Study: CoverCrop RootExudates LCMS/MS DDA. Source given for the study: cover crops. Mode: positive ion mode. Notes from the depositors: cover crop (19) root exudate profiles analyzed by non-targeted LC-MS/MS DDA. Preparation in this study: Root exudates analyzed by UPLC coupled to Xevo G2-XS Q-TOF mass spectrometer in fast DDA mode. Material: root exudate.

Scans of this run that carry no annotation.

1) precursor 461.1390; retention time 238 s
285.1324 100
285.1459 95
443.1673 68
344.9525 57
192.1636 52
309.0749 44
286.9885 42
99.0444 38
173.0919 36
366.1986 36
230.1158 34
187.1520 32
205.1033 31
225.1291 31
402.7188 28
287.1371 27
418.2199 27
402.1433 25
443.3105 24
140.1364 23
180.0742 23
180.1024 23

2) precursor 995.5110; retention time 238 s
995.4965 100
887.8958 56
827.8752 38
743.3329 27
934.7718 27
993.3519 20
919.0357 19
776.6954 16
776.0388 14
934.7471 13
849.2795 13
959.8873 13
869.2049 12
926.6646 12
924.8879 12
930.2680 12
957.3110 12
887.9952 12
950.8267 12
593.2205 11
900.1148 11
322.1791 11

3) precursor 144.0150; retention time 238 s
116.0494 100
89.0380 86
116.0570 63
115.0553 41
89.0459 30
115.0607 26
127.0539 15
128.0626 15
91.0527 13
129.0678 10
103.0530 10
91.0585 10
117.0619 9
127.0609 8
104.0120 7
90.0441 6
63.0273 5
77.0372 5
77.0451 5
117.0704 5
129.0507 5
104.0530 5

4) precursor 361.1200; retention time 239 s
303.1434 100
304.1568 27
301.1702 25
115.0640 18
146.0459 16
320.1309 16
339.2914 13
167.1291 13
319.1422 11
208.0605 11
200.0138 10
196.0585 10
132.0902 10
205.0847 10
285.0961 10
343.1180 10
151.1171 9
239.0750 9
117.1138 9
70.0705 8
184.0769 8
222.0778 8

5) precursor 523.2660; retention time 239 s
411.1420 100
478.2138 95
379.2620 93
505.2936 93
305.0739 89
436.1474 89
433.1629 84
439.1839 84
351.1972 82
389.2213 82
505.2413 82
115.0569 77
192.1666 75
393.1966 75
414.1641 70
388.2369 68
458.1907 66
510.7397 66
277.0849 64
424.1580 64
437.2099 64
284.1318 61

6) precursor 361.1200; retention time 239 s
303.1404 100
175.0893 40
203.0868 37
275.1108 30
245.1452 25
304.1461 23
238.1145 16
216.0701 14
219.1124 14
326.1851 14
160.0431 12
218.1610 12
300.1404 12
186.1268 12
253.0437 11
316.1195 11
86.0601 11
274.0650 11
276.7596 11
236.1381 10
275.1266 10
100.1160 10

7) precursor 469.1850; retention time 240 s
295.0984 100
157.1121 33
157.1038 28
321.0744 18
267.1170 17
294.1227 13
313.1201 13
265.0596 13
433.1561 13
205.1380 12
254.0936 12
296.2043 11
452.1986 10
130.0602 10
329.1467 9
380.2491 9
325.1035 9
98.0637 9
131.0561 9
152.1101 9
410.1162 9
434.1718 9

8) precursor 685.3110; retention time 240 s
598.2763 100
642.1599 75
533.1781 68
624.3445 68
375.2101 67
674.4091 62
183.0798 60
500.1563 53
645.6532 51
455.0645 49
562.2501 47
517.1703 46
611.2980 44
599.0291 42
600.2442 42
183.1563 40
537.1978 40
548.1633 40
377.2406 39
430.0581 39
616.8790 39
559.6879 38

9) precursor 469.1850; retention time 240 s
295.1023 100
295.0900 74
313.1069 72
321.0856 70
296.0956 60
157.1077 56
451.3582 49
341.2664 48
267.1082 44
296.1092 43
266.0982 41
433.1564 38
114.0943 34
313.1210 34
157.1217 33
202.1202 32
425.2104 30
200.1183 29
240.1355 29
243.0894 27
241.1570 26
270.1188 26

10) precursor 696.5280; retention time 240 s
696.5336 100
87.0522 9
623.6785 8
270.1897 7
675.3582 6
357.2445 5
518.1575 5
433.5172 5
492.8934 5
533.1289 5
191.0751 5
274.1432 5
376.9916 4
292.1751 4
461.1554 4
258.1815 4
312.7083 4
649.8049 4
310.1223 4
403.1154 4
449.2102 4
498.1494 4

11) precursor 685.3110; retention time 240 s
122.1034 100
394.1544 70
540.1577 63
449.0655 61
186.1295 51
113.0307 47
299.1295 45
502.7626 45
625.1986 42
588.8380 41
369.1783 40
481.1077 37
575.1343 36
459.2451 35
629.3463 35
145.0979 34
465.3406 34
588.2818 34
595.2467 34
305.3465 33
583.7351 33
548.6947 30

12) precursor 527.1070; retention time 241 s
291.0763 100
143.1213 19
185.0443 18
292.0730 9
319.0632 8
140.0716 7
171.1069 6
394.3022 6
396.1642 6
227.1044 6
186.0408 6
259.0726 5
275.0777 5
379.1802 5
236.0884 5
307.1393 5
347.1922 5
400.1228 5
229.1244 5
371.1053 5
509.2906 5
192.1772 4

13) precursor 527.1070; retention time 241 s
291.0776 100
292.0856 15
438.2607 15
98.1014 12
436.1125 12
118.0897 11
453.7367 11
185.0504 10
196.0958 10
312.1728 9
319.1270 9
86.1017 7
467.1102 7
266.1419 7
276.1315 7
296.1004 7
88.0463 6
505.2355 6
391.1294 6
395.2619 6
468.1500 6
190.0592 6

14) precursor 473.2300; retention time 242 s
133.0873 100
437.2434 90
409.1354 84
99.0546 79
287.1728 75
328.2409 72
394.2063 66
438.2623 65
324.0761 62
455.2084 61
116.1090 59
329.1549 58
398.2009 58
72.0874 54
121.0921 54
381.1581 54
114.0903 52
230.1104 48
309.1086 45
335.3196 45
320.9570 44
373.1279 44

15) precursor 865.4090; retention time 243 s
865.4140 100
783.3392 27
832.7587 24
800.7864 13
248.1416 11
695.8403 11
838.9211 11
340.1794 10
616.5457 10
776.0007 10
441.0023 9
841.3393 9
733.0036 8
492.6913 8
843.8290 8
716.8033 8
739.7022 8
834.8778 8
556.0501 7
399.6905 7
858.5853 7
290.0069 7

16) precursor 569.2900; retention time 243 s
343.0490 100
383.1748 84
551.3475 64
100.1196 59
394.1864 59
220.1220 57
386.1314 53
393.1957 51
533.7088 50
295.0634 44
456.2222 42
415.1958 41
240.1327 38
187.0647 36
273.1292 36
381.1184 36
375.1244 35
487.2353 35
215.1455 33
301.1083 33
380.0856 33
552.2690 33

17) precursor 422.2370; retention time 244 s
406.2665 100
205.0649 80
152.0364 78
340.2442 58
405.2404 56
317.1624 52
340.1334 47
377.1449 43
138.0893 41
244.1281 41
325.2008 41
322.1815 39
113.0663 36
99.0445 34
175.1180 34
379.1363 34
394.2157 34
186.0199 33
186.0646 33
254.0856 32
197.0379 31
249.1641 30

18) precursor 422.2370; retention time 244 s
182.0374 100
405.2430 51
404.2654 41
294.2292 39
302.0190 31
199.1036 29
373.7492 29
130.0486 27
232.1425 26
340.1785 26
260.1330 24
270.0564 24
327.0737 24
227.9143 24
294.2142 23
124.0823 22
257.9798 21
241.0533 20
285.1423 20
375.2328 20
120.0208 19
234.1546 19

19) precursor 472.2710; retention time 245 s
355.2065 100
228.1609 44
356.2027 32
114.0917 24
245.2001 23
214.1472 16
449.1835 14
343.1277 14
389.1432 13
210.1542 13
337.2177 12
201.0533 12
146.0596 11
349.0093 11
293.1092 11
300.1767 11
341.2018 10
472.2770 10
103.0434 10
288.1398 10
409.1662 10
201.0325 9

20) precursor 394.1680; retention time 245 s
120.0816 100
235.1078 20
201.1201 19
122.1158 16
217.0980 16
333.2338 14
207.0721 13
341.2343 13
121.0862 12
172.0765 11
190.0933 10
236.1158 10
306.2234 9
377.2299 9
281.2007 9
129.0758 9
281.1799 8
151.0902 8
217.0824 8
235.1273 7
333.2556 7
320.0072 7

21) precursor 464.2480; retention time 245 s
446.2627 100
119.0897 29
285.2666 18
120.0681 16
149.0937 16
406.2826 16
447.1745 15
86.0970 14
411.2404 13
265.0976 12
109.0461 12
129.0612 11
112.1152 11
178.1629 11
291.0524 11
166.0756 11
143.0716 10
248.0449 10
269.1751 10
385.2126 10
246.0498 10
246.0754 10

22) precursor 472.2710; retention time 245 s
355.2017 100
228.1625 21
356.2009 20
114.0928 13
100.0827 13
201.0595 12
100.0759 9
472.2735 8
228.1506 8
213.0653 7
86.1079 7
246.0546 7
396.3081 7
318.1570 6
279.1071 6
307.0750 6
411.6944 6
165.0772 6
241.1748 6
454.2625 5
265.0525 5
393.1315 5

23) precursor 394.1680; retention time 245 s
120.0845 100
235.1149 36
202.1340 32
192.0416 19
209.1065 18
330.1869 18
304.1080 16
192.1228 14
200.0572 13
299.0483 13
375.0722 13
239.1060 12
361.0106 12
333.2348 12
175.0810 11
226.0935 11
122.0590 11
348.1559 10
105.0702 10
153.0443 9
301.0944 9
306.0758 9

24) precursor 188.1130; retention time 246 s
160.1162 100
186.1281 69
131.0771 57
188.1125 39
120.0861 28
173.1092 27
160.1072 27
105.0673 25
144.0610 24
142.0784 21
115.0604 20
84.0852 19
148.0991 17
146.1040 16
117.0671 15
129.0689 15
55.0194 13
158.0910 13
145.0893 12
132.0790 12
132.0735 11
133.0872 11

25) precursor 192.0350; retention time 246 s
128.0505 100
146.0613 32
121.0317 21
146.0704 20
180.0850 8
149.0261 7
91.0607 7
162.0909 7
118.8570 6
165.0387 6
110.0983 5
91.0521 4
129.0484 4
151.0512 4
103.0612 3
150.0190 3
150.0260 3
118.0649 3
147.0833 3
174.0864 3
65.0439 3
94.0679 3

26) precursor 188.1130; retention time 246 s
160.1197 100
79.0599 35
148.0729 34
156.0955 32
133.1098 31
146.0856 30
158.0992 26
161.1174 25
117.0722 23
131.0759 23
115.0471 21
115.0555 19
172.1168 19
119.0856 18
91.0615 14
107.0536 14
129.0748 14
116.0554 13
147.1139 13
86.0615 12
161.9973 11
80.0598 11

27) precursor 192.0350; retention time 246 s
128.0506 100
121.0311 32
128.0595 32
91.0624 25
149.0209 22
121.0211 20
151.0535 17
146.0653 15
119.0842 13
162.0942 12
146.0722 10
146.0591 10
79.0582 8
147.0822 8
77.0437 8
68.9877 7
150.0227 7
165.0500 7
96.9704 7
101.0421 7
178.0775 7
135.0472 6

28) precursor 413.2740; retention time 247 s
396.3204 100
395.2924 96
377.2797 87
300.2710 76
378.2605 60
396.3441 59
265.2291 39
359.2692 37
378.2892 37
208.1342 36
213.1965 34
396.2924 30
360.2594 28
114.0943 24
196.1676 24
100.1142 24
353.1756 23
396.2038 22
413.2742 21
243.1841 21
397.3374 21
171.1014 20

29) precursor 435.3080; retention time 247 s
301.1193 100
171.1217 87
215.1191 86
266.0553 63
285.1290 62
149.1365 61
215.1408 54
72.0821 53
257.0436 53
301.1091 53
301.1347 51
313.1259 51
156.1358 50
382.2906 50
188.1003 47
158.1231 46
418.3234 46
270.0253 42
403.2676 42
85.0765 41
137.0964 39
171.1617 39

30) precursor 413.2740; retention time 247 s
300.2633 100
378.2837 67
396.3249 54
378.2629 45
360.2507 44
126.0915 41
395.2884 36
378.3150 34
377.2885 33
196.1690 31
100.1174 28
279.2167 24
396.3027 23
377.2718 23
72.0818 22
100.1093 22
359.2762 20
331.2732 20
395.3353 19
225.1669 18
81.0707 18
159.0521 17

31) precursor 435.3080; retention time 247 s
399.3246 100
128.1132 71
325.1248 55
269.1555 54
280.1776 46
218.1051 43
245.1262 40
279.1259 34
418.2144 32
318.2869 31
355.1143 31
353.2088 30
328.2099 29
177.0974 29
395.2409 29
417.2443 29
281.2183 28
324.1100 28
348.1218 28
191.1126 27
127.0416 26
336.2262 25

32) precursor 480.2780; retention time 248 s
351.2548 100
323.6585 89
126.0598 88
354.1873 81
352.2621 68
462.2004 68
207.0667 65
316.0684 65
321.1520 65
144.1009 64
279.1350 61
428.2804 58
462.1764 57
229.1426 54
298.1046 53
421.1411 53
337.1967 51
96.0860 47
217.0715 47
199.1191 46
332.7039 46
376.2343 46

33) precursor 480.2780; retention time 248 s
463.2654 100
321.1436 69
462.1478 67
120.0847 64
463.2146 60
114.0883 58
368.1784 54
245.0679 53
393.1155 53
462.2669 52
374.2076 51
328.1305 49
316.0680 48
386.0155 46
70.0680 44
336.1898 43
366.1367 43
420.2311 43
442.2746 43
161.0676 42
270.1271 42
352.2404 41

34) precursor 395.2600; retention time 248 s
333.2415 100
360.2525 87
247.0249 60
377.2806 60
377.2648 53
192.0738 47
261.1791 47
140.0752 42
378.2414 42
378.2943 42
119.0880 36
89.1079 35
144.1129 35
115.0910 34
321.2566 34
267.1355 33
190.0547 32
226.1678 32
148.0591 31
288.2004 31
147.1186 30
201.1214 30

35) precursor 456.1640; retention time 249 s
310.0757 100
180.0352 34
456.1606 31
229.1592 30
256.2163 30
201.1329 26
299.1932 23
261.1078 22
438.1758 21
391.2900 18
309.2134 17
438.1892 17
70.0712 16
439.2890 15
362.1500 15
311.0785 15
438.3887 14
438.1637 13
310.0579 13
180.0249 13
379.1299 13
258.0771 12

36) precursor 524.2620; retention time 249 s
320.0799 100
249.1930 94
349.0991 88
345.1993 84
380.2476 84
83.0946 78
325.1366 78
131.0916 74
209.1091 72
226.1529 72
253.1607 72
362.1418 70
216.1675 68
174.1584 66
188.0883 66
336.1237 66
352.2231 66
394.1693 60
206.1635 58
254.0641 56
225.0508 54
323.1358 54

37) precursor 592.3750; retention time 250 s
592.3803 100
187.1294 37
480.2774 20
512.2740 18
108.0635 17
393.1728 16
351.1895 15
178.0574 15
525.2827 14
550.1295 14
574.2655 14
461.2201 14
492.3482 13
243.1537 12
444.2193 12
387.0922 11
423.1342 11
569.2881 11
385.2578 11
527.0221 10
215.9686 10
385.2391 10

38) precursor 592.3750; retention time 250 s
207.0789 100
417.2376 86
546.3217 64
351.0909 53
240.1246 46
88.0442 42
393.2826 41
112.1115 40
155.0730 40
386.4382 40
441.2097 40
295.0740 39
439.0678 37
467.7647 37
532.2490 36
514.7988 35
140.0729 34
413.2174 34
515.1897 34
359.0490 33
557.2139 33
572.2228 33

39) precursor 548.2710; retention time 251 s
103.0384 100
548.2758 57
103.0456 22
459.3205 21
147.0678 20
267.1237 14
235.1203 14
103.0794 12
121.0827 11
133.0939 10
133.0876 10
86.0950 10
433.1276 10
369.0775 9
173.1057 9
177.1100 9
288.0867 9
449.3391 9
191.0964 8
207.1320 8
405.0960 8
392.1446 8

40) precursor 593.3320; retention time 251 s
267.0467 100
525.2888 78
460.6997 73
393.2776 72
361.1978 68
525.3077 66
577.3796 65
132.0698 62
291.0953 60
373.8771 60
532.8843 60
417.2482 58
254.0375 57
575.3377 57
420.0801 53
232.0971 52
368.1872 48
115.0908 47
207.0488 43
578.9673 43
280.1551 42
432.6934 42

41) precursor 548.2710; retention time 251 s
103.0397 100
103.0466 28
87.0511 18
133.0968 18
147.0661 17
89.0540 12
475.7379 12
186.1073 11
128.0152 11
370.1890 10
530.2490 10
117.0961 10
144.0424 10
104.0411 9
147.0769 9
207.1206 9
279.1081 9
177.1075 9
318.1481 9
531.2764 9
147.1071 9
235.1120 9

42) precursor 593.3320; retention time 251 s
525.2859 100
547.2856 71
576.3439 44
495.8826 43
415.2354 39
494.1942 35
129.1077 34
309.1160 34
374.0766 33
373.1783 30
543.1395 29
431.1982 28
563.3665 28
417.2334 27
479.1179 25
295.1829 24
576.2186 24
507.1956 22
355.0703 21
509.2600 21
520.6802 20
70.0550 20

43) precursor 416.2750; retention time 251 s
174.1472 100
107.0859 24
332.2365 20
416.2772 19
207.1393 19
143.1134 18
274.1676 18
128.0740 18
160.0839 17
127.1131 17
138.9881 14
192.1642 13
275.1497 13
348.1429 13
242.1352 13
364.2701 12
294.7108 12
377.4529 11
238.1691 11
161.1329 10
398.2903 10
399.2491 10

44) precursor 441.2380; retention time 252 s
424.2427 100
181.1107 98
309.1998 83
236.0505 60
349.2322 57
273.1584 55
371.1972 49
192.0725 43
98.0649 42
248.1479 42
323.0270 42
119.0841 40
309.2134 40
146.0597 38
244.1381 38
266.1348 38
432.2534 38
239.1545 37
423.1640 36
233.1440 35
337.1869 35
406.2440 35

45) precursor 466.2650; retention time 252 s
394.2474 100
449.2392 100
449.2894 95
81.0416 92
338.2566 88
311.1609 85
309.1951 81
448.2816 81
112.1147 80
294.1743 70
422.2202 68
431.1117 65
98.0994 64
197.0673 64
277.1853 63
121.0689 57
370.1744 53
448.2281 49
324.1769 48
122.1077 47
316.2378 45
379.1125 44

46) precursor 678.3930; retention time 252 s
678.3995 100
634.4333 5
138.0645 4
656.7477 4
635.2611 3
640.9354 3
110.0718 3
402.2693 3
537.7375 2
338.1689 2
424.2622 2
580.2371 2
235.1287 2
386.1529 2
394.2284 2
578.8808 2
539.3342 2
639.4473 2
497.0876 2
639.9920 2
654.1982 2
270.9098 2

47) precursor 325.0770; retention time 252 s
238.0754 100
209.0597 93
296.0774 48
227.0524 48
247.1062 41
142.1288 37
244.1053 36
105.0686 34
137.0940 32
221.1397 32
307.1613 32
267.1173 30
201.0184 28
165.0694 26
223.1100 26
184.0787 24
282.1809 23
111.0577 22
147.0496 22
193.0300 22
202.1487 22
293.1565 22

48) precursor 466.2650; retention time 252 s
267.0880 100
411.2784 71
270.2227 60
440.8106 59
448.2803 57
365.2174 56
385.1180 49
404.1842 45
207.1208 44
291.2130 44
223.1385 40
115.0928 39
213.1258 39
177.0696 37
190.1618 37
233.0176 37
303.1592 37
400.1756 37
200.1194 35
335.8839 34
389.2643 34
116.0693 33

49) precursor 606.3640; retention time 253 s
213.1260 100
592.9265 100
197.1295 84
595.0492 81
137.0671 74
249.1576 72
292.1944 72
492.3578 72
418.0694 68
321.2566 60
139.0762 58
423.3501 58
543.2762 58
490.2225 56
491.2404 56
163.0678 54
341.1443 53
191.0807 51
364.0710 51
323.1619 49
562.3945 49
588.1956 49

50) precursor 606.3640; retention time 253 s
563.1353 100
570.2554 71
328.1175 60
564.9907 56
430.2918 55
303.1726 51
531.2004 50
94.0469 49
319.1555 45
397.1461 45
475.7325 45
317.1841 44
347.2310 44
258.1519 42
339.2080 42
492.3646 41
590.1628 41
116.0723 36
478.1989 36
543.2391 36
598.7448 36
338.0131 35

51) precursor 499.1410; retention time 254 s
463.1734 100
481.3821 62
357.2518 43
491.7497 30
163.0454 28
383.1788 27
351.0945 26
446.1347 26
334.2038 26
417.1123 25
379.1803 25
481.1774 25
464.1767 25
465.1228 24
417.1340 23
333.1348 23
470.2493 22
226.1286 21
254.0560 21
481.2448 20
217.0726 20
70.0686 19

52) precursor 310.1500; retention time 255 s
226.1228 100
208.1147 43
292.1727 34
222.1294 24
237.1517 21
227.1270 12
293.1792 11
196.1157 11
209.1190 7
277.1464 7
237.1611 6
275.1665 5
220.1101 4
253.1440 4
181.0887 4
209.1100 3
232.1081 3
274.1559 3
251.0028 3
276.1363 3
238.1607 2
295.1666 2

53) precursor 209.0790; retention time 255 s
167.0741 100
168.0798 96
194.0817 54
194.0923 32
106.0668 26
84.9609 20
121.0638 19
151.0401 18
55.0225 15
119.0096 15
78.0379 15
93.0697 13
132.0755 12
115.0579 9
105.0689 9
182.0516 9
134.1022 8
91.0559 8
131.0621 8
136.0810 8
124.0666 7
152.0160 7

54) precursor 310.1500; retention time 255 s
208.1118 100
226.1187 81
226.1287 81
292.1696 61
227.1288 27
237.1492 18
222.1297 16
293.1769 12
196.1151 10
277.1439 10
223.1329 10
227.1157 8
209.1217 7
253.2313 6
237.1611 5
228.0760 5
275.1692 5
235.1318 4
166.1685 4
267.1238 4
232.1176 4
209.1131 4

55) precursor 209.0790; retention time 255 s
194.0855 100
167.0713 100
168.0773 97
84.9624 66
195.0929 50
106.0657 43
121.0322 37
169.0887 29
121.1009 27
96.0908 26
154.0505 26
122.0677 25
182.0906 24
151.0274 24
165.0677 23
80.0605 20
123.0709 18
135.0866 18
138.0953 18
150.0907 18
181.0891 18
117.0361 17

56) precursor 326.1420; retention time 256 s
253.1467 100
254.1567 27
188.1333 21
112.1112 21
204.9855 17
209.0670 11
253.1061 10
107.0884 10
268.1352 9
309.1604 9
308.1671 9
167.1053 8
199.0430 7
221.0965 7
266.0488 7
209.0586 7
114.0907 7
240.0818 7
188.1406 7
93.0677 7
131.0560 7
261.1715 7

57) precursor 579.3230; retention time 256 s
479.3238 100
480.3239 16
279.1656 13
365.2780 13
416.1239 13
281.1053 12
465.3143 12
365.3049 12
241.1521 12
517.2194 10
445.7368 9
571.8927 8
175.0349 8
453.9398 8
500.2291 8
210.1223 7
439.2510 7
456.2060 7
563.2651 7
340.1927 6
562.2854 6
184.1364 6

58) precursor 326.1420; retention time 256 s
253.1473 100
254.1605 16
254.1465 10
204.9945 8
188.1299 6
268.1390 6
235.1385 5
226.0616 5
97.0682 4
86.1023 4
124.0828 4
210.1505 3
106.0501 3
200.1288 3
117.0744 3
247.0384 3
112.1150 3
70.0274 3
181.0865 3
243.0399 3
250.1810 3
112.1095 2

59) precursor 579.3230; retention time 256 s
579.3171 100
479.3179 44
447.0609 17
489.7265 13
465.3033 13
287.1441 13
111.0850 12
462.2021 12
495.1266 12
315.1478 11
561.3033 11
240.0874 11
443.1330 9
209.0580 9
227.0410 9
411.1819 8
365.2947 8
562.3391 8
369.1024 8
480.3531 8
202.0626 8
314.1030 7

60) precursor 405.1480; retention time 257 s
347.1731 100
188.1554 24
289.1432 18
348.1744 18
344.9866 13
169.0899 12
360.2198 12
114.0945 11
369.2651 11
143.1098 10
235.1501 10
138.0417 10
248.1366 10
370.2841 10
269.0903 10
100.0759 9
150.0975 9
272.1045 9
333.0938 9
342.6642 9
365.2378 9
363.1517 8

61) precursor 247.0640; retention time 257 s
129.0734 100
160.1125 96
188.1432 78
130.0710 67
105.0699 67
159.0514 65
159.0787 61
220.1291 61
166.1218 57
103.0495 52
161.1218 52
147.0563 51
160.1245 50
115.0552 49
149.0228 49
132.0827 47
156.0944 46
107.0624 40
140.9837 40
131.0747 39
124.0867 36
202.1669 34

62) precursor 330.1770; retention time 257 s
166.1315 100
313.1991 95
158.1231 83
312.2039 64
154.1330 59
312.1720 54
193.0588 43
149.0197 42
156.1383 42
286.1176 38
135.0542 36
208.9803 36
212.0726 36
206.9874 35
211.0709 35
71.0194 34
105.0378 33
152.1110 33
253.1999 33
165.1330 32
243.1566 30
138.1224 28

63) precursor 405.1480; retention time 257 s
347.1715 100
365.2054 31
388.2425 24
346.1753 22
273.1100 18
245.0166 17
97.1071 16
346.1351 16
86.0636 15
167.0377 15
276.7289 15
352.2662 14
284.1509 14
247.0541 13
299.1421 13
388.1863 13
220.1870 13
227.0565 13
351.2540 12
269.1691 12
345.1649 12
96.0851 11
